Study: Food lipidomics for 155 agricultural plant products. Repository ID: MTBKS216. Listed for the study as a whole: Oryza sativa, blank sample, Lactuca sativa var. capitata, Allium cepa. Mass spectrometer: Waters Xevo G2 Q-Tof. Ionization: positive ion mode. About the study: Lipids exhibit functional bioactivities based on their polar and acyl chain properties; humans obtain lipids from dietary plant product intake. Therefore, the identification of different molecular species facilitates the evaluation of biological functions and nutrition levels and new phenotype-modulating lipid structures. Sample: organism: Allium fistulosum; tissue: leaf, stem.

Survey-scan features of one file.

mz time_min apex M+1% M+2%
149.028 11.29 6.0e2 - -
918.904 11.29 2.8e2 - -
894.896 11.29 2.7e2 - -
893.874 11.29 8.4e2 - -
689.492 11.29 2.8e2 - -
392.286 11.29 3.8e2 - -
688.497 11.29 3.7e2 - -
170.129 11.30 1.1e3 - -
714.502 11.30 6.3e2 - -
188.963 11.30 7.5e2 - -
339.348 11.31 2.7e2 - -
892.887 11.31 7.6e2 - -
207.155 11.31 2.8e2 - -
893.539 11.32 4.6e2 - -
719.467 11.32 3.3e2 - -
130.055 11.32 2.8e2 - -
241.204 11.32 4.6e2 - -
690.502 11.33 6.1e2 50 -
689.500 11.33 3.0e2 - -
149.932 11.34 1.1e3 - -
695.471 11.35 3.1e2 - -
338.342 11.35 3.1e2 - -
113.022 11.35 3.0e2 - -
241.208 11.36 6.4e2 - -
167.037 11.36 5.8e2 - -
1006.922 11.36 3.5e2 - -
241.197 11.36 3.7e2 - -
149.925 11.37 6.2e2 - -
871.572 11.37 5.3e2 - -
139.040 11.37 2.9e2 - -
782.570 11.37 3.9e2 - -
716.525 11.37 3.4e2 - -
130.048 11.38 3.8e2 - -
118.083 11.38 3.7e2 - -
1196.134 11.38 6.6e2 - -
1198.108 11.38 4.2e2 - -
199.171 11.38 2.8e2 - -
1287.021 11.39 2.8e2 - -
688.486 11.40 5.3e2 - -
241.204 11.40 5.2e2 - -
871.586 11.40 4.1e2 - -
712.496 11.40 2.8e2 - -
118.086 11.40 3.3e2 - -
690.500 11.40 7.0e2 - -
167.033 11.40 6.6e2 - -
171.149 11.40 4.8e2 - -
712.470 11.40 4.5e2 - -
714.516 11.40 3.7e2 - -
1195.121 11.41 8.5e2 - -
139.121 11.41 3.1e2 - -
139.040 11.41 2.7e2 - -
125.107 11.41 2.7e2 - -
188.960 11.41 9.0e2 - -
149.928 11.42 1.2e3 - -
690.509 11.42 5.0e2 - -
207.164 11.42 2.7e2 - -
576.511 11.43 4.0e2 - -
1197.157 11.43 4.1e2 - -
209.079 11.43 3.9e2 - -
693.445 11.43 3.1e2 68 -
872.571 11.43 2.9e2 - -
871.549 11.44 4.0e2 - -
338.336 11.44 3.7e2 - -
573.488 11.44 4.4e2 - -
871.586 11.44 3.6e2 - -
147.932 11.45 1.4e3 - -
982.945 11.46 4.0e2 - -
714.502 11.46 8.8e2 - -
710.471 11.46 3.0e2 - -
932.930 11.47 1.3e3 - -
689.497 11.47 2.7e2 - -
748.802 11.48 5.4e2 - -
942.926 11.48 4.2e2 - -
226.183 11.48 2.8e2 - -
982.914 11.48 3.0e2 - -
871.575 11.49 6.2e2 - -
943.894 11.49 4.8e2 64 -
872.591 11.49 4.4e2 - -
125.104 11.49 2.8e2 - -
190.957 11.49 8.0e2 - -
934.921 11.49 7.0e2 - -
716.518 11.50 3.5e2 - -
983.926 11.50 5.7e2 - -
167.038 11.50 3.5e2 - -
188.952 11.51 5.4e2 - -
749.806 11.51 4.8e2 - -
139.049 11.51 3.4e2 - -
129.101 11.51 3.2e2 - -
943.918 11.52 7.3e2 - -
241.203 11.52 4.8e2 - -
1031.764 11.52 3.5e2 - -
688.490 11.53 6.4e2 - -
942.908 11.53 1.0e3 61 -
171.148 11.53 5.3e2 - -
800.821 11.53 4.9e2 - -
207.158 11.53 3.5e2 - -
719.442 11.53 2.7e2 - -
167.032 11.54 5.1e2 - -
171.134 11.54 3.2e2 - -
893.532 11.54 3.1e2 - -
714.508 11.54 6.8e2 - -
722.782 11.54 4.9e2 - -
894.545 11.54 3.1e2 - -
338.330 11.55 4.5e2 - -
942.899 11.56 5.5e2 - -
748.793 11.56 5.1e2 68 -
118.086 11.56 4.2e2 - -
723.792 11.56 3.3e2 - -
723.777 11.56 4.8e2 - -
129.104 11.56 4.1e2 - -
188.957 11.56 9.4e2 - -
723.760 11.56 3.6e2 - -
279.160 11.57 3.9e2 - -
774.808 11.58 5.3e2 - -
871.542 11.58 3.5e2 - -
338.343 11.58 2.8e2 - -
893.526 11.58 3.3e2 - -
871.589 11.59 4.4e2 - -
872.547 11.59 5.0e2 - -
279.154 11.59 4.6e2 - -
716.518 11.59 3.8e2 - -
171.151 11.59 3.4e2 - -
715.501 11.60 3.3e2 70 -
872.593 11.60 2.9e2 - -
149.023 11.61 9.6e2 - -
139.040 11.61 4.4e2 - -
894.528 11.61 4.3e2 - -
170.129 11.61 1.3e3 - -
871.564 11.61 4.4e2 - -
722.782 11.61 3.5e2 - -
873.563 11.61 3.1e2 - -
714.507 11.62 5.6e2 - -
171.155 11.62 3.5e2 - -
241.198 11.62 3.9e2 - -
190.957 11.62 9.5e2 - -
279.162 11.62 6.0e2 - -
171.144 11.63 5.4e2 - -
893.551 11.63 2.7e2 - -
149.020 11.64 1.0e3 - -
129.092 11.64 3.9e2 - -
199.170 11.65 3.8e2 - -
690.502 11.65 5.0e2 - -
774.799 11.65 3.6e2 - -
894.558 11.65 2.6e2 - -
241.207 11.66 4.7e2 - -
714.503 11.66 6.9e2 - -
209.081 11.66 2.7e2 - -
149.930 11.67 1.2e3 - -
111.090 11.67 3.2e2 - -
969.938 11.67 2.8e2 - -
167.033 11.68 5.6e2 - -
716.522 11.68 4.2e2 - -
782.551 11.68 4.2e2 - -
871.588 11.70 4.8e2 - -
118.083 11.70 3.3e2 - -
217.115 11.70 2.8e2 - -
1022.956 11.70 5.5e2 - -
188.958 11.71 8.9e2 - -
800.816 11.72 4.5e2 - -
327.209 11.72 3.2e2 - -
1022.979 11.72 5.1e2 - -
826.831 11.72 4.8e2 - -
893.543 11.72 3.9e2 - -
715.526 11.72 3.1e2 - -
279.156 11.73 3.7e2 - -
1024.970 11.73 3.2e2 - -
714.506 11.73 5.1e2 - -
199.173 11.73 2.9e2 - -
689.496 11.74 3.8e2 - -
716.508 11.74 2.9e2 - -
782.573 11.74 2.9e2 - -
872.574 11.74 2.8e2 - -
392.287 11.75 7.0e2 - -
129.096 11.75 4.7e2 - -
872.589 11.75 2.9e2 - -
209.155 11.76 2.6e2 - -
190.958 11.77 9.1e2 - -
279.165 11.77 4.8e2 - -
826.850 11.77 3.3e2 67 -
207.164 11.77 3.3e2 - -
171.141 11.78 5.3e2 - -
1022.968 11.78 4.7e2 - -
871.575 11.79 5.4e2 - -
715.494 11.79 5.1e2 - -
338.346 11.79 3.3e2 - -
693.450 11.79 3.1e2 - -
139.125 11.79 2.8e2 - -
717.531 11.80 7.4e2 - -
171.149 11.80 2.9e2 - -
169.137 11.80 2.7e2 - -
714.507 11.81 5.8e2 47 -
428.386 11.82 4.4e2 - -
279.155 11.82 5.4e2 - -
195.135 11.82 4.2e2 - -
450.353 11.83 4.6e2 - -
688.487 11.84 7.1e2 - -
241.204 11.84 5.0e2 - -
872.582 11.84 3.2e2 - -
149.931 11.84 1.0e3 - -
872.541 11.85 3.5e2 - -
